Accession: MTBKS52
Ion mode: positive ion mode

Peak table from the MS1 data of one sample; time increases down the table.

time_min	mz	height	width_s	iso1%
16.15	512.527	2.3e1	3	-
16.15	215.131	1.5e1	5	-
16.15	724.726	8.5e0	5	-
16.16	576.542	3.8e1	5	-
16.16	526.527	3.0e1	9	-
16.16	536.523	2.9e1	13	-
16.16	676.688	2.1e1	3	-
16.16	597.637	1.5e1	3	-
16.16	570.473	1.3e1	5	-
16.17	170.099	1.6e1	3	-
16.17	391.282	1.4e1	3	-
16.17	791.235	7.1e0	3	-
16.17	499.509	6.1e0	4	-
16.18	539.544	2.0e1	8	-
16.18	639.655	1.6e1	4	-
16.18	721.735	1.0e1	3	-
16.18	423.383	4.5e0	4	-
16.19	596.612	3.3e1	6	-
16.19	102.131	3.1e1	14	-
16.19	605.587	2.6e1	6	-
16.19	671.618	1.9e1	4	-
16.19	484.496	1.0e1	3	-
16.19	646.622	3.6e1	16	-
16.19	579.564	2.5e1	11	-
16.19	112.517	2.4e1	5	-
16.19	660.667	2.4e1	5	-
16.19	502.419	5.1e0	4	-
16.20	112.089	1.9e1	4	-
16.21	632.623	3.8e1	6	-
16.21	582.600	3.6e1	7	-
16.21	660.649	2.6e1	3	-
16.21	692.704	2.1e1	5	-
16.21	575.531	1.6e1	5	-
16.22	610.627	3.6e1	10	-
16.22	664.680	2.5e1	4	-
16.22	548.533	2.4e1	6	-
16.22	577.547	1.9e1	4	-
16.22	672.652	1.8e1	6	-
16.23	102.128	2.6e1	5	-
16.23	142.991	1.2e1	6	-
16.23	557.476	1.1e1	3	-
16.23	575.428	1.0e1	5	-
16.23	742.691	9.1e0	4	-
16.24	243.894	3.1e1	5	-
16.24	596.621	2.6e1	5	-
16.24	574.529	1.9e1	7	-
16.24	573.521	1.3e1	3	-
16.24	500.509	1.0e1	4	-
16.24	443.350	1.0e1	4	-
16.24	633.174	3.0e1	2	-
16.24	630.596	2.7e1	7	-
16.24	677.672	2.3e1	4	-
16.24	103.964	1.8e1	4	-
16.25	563.536	2.8e1	5	-
16.25	511.493	1.2e1	4	-
16.26	676.667	2.1e1	3	-
16.26	522.500	2.1e1	7	-
16.26	597.623	1.4e1	4	-
16.26	733.736	9.1e0	5	-
16.27	554.573	3.2e1	4	-
16.27	602.563	3.1e1	5	-
16.27	616.585	2.8e1	6	-
16.27	532.508	1.5e1	4	-
16.27	170.099	1.4e1	10	-
16.28	618.597	3.3e1	6	-
16.28	567.575	2.8e1	6	-
16.28	728.687	1.3e1	3	-
16.28	215.127	1.0e1	4	-
16.28	663.455	6.1e0	6	-
16.29	143.964	3.5e1	7	-
16.29	273.172	2.4e1	3	-
16.29	627.562	2.1e1	5	-
16.29	284.913	1.3e1	4	-
16.29	149.930	1.0e1	3	-
16.30	524.524	2.8e1	7	-
16.30	171.156	1.9e1	5	-
16.30	147.943	1.4e1	4	-
16.30	498.497	1.3e1	4	-
16.30	100.013	1.1e1	9	-
16.30	528.555	1.0e1	4	-
16.30	110.019	6.1e0	4	-
16.30	538.533	3.2e1	18	-
16.30	534.498	2.6e1	5	-
16.30	520.489	2.0e1	14	-
16.30	684.639	1.8e1	5	-
16.30	645.622	1.8e1	8	-
16.30	734.723	1.7e1	3	-
16.30	625.636	1.5e1	5	-
16.30	509.495	1.3e1	4	-
16.31	624.660	2.4e1	4	-
16.31	510.500	2.1e1	4	-
16.31	708.714	1.6e1	6	-
16.31	673.686	1.0e1	6	-
16.32	591.572	3.2e1	8	-
16.32	229.146	6.1e0	3	-
16.32	576.428	5.1e0	5	-
16.33	539.538	1.7e1	3	-
16.33	215.133	1.6e1	2	-
16.34	650.662	3.7e1	16	-
16.34	552.556	3.6e1	7	-
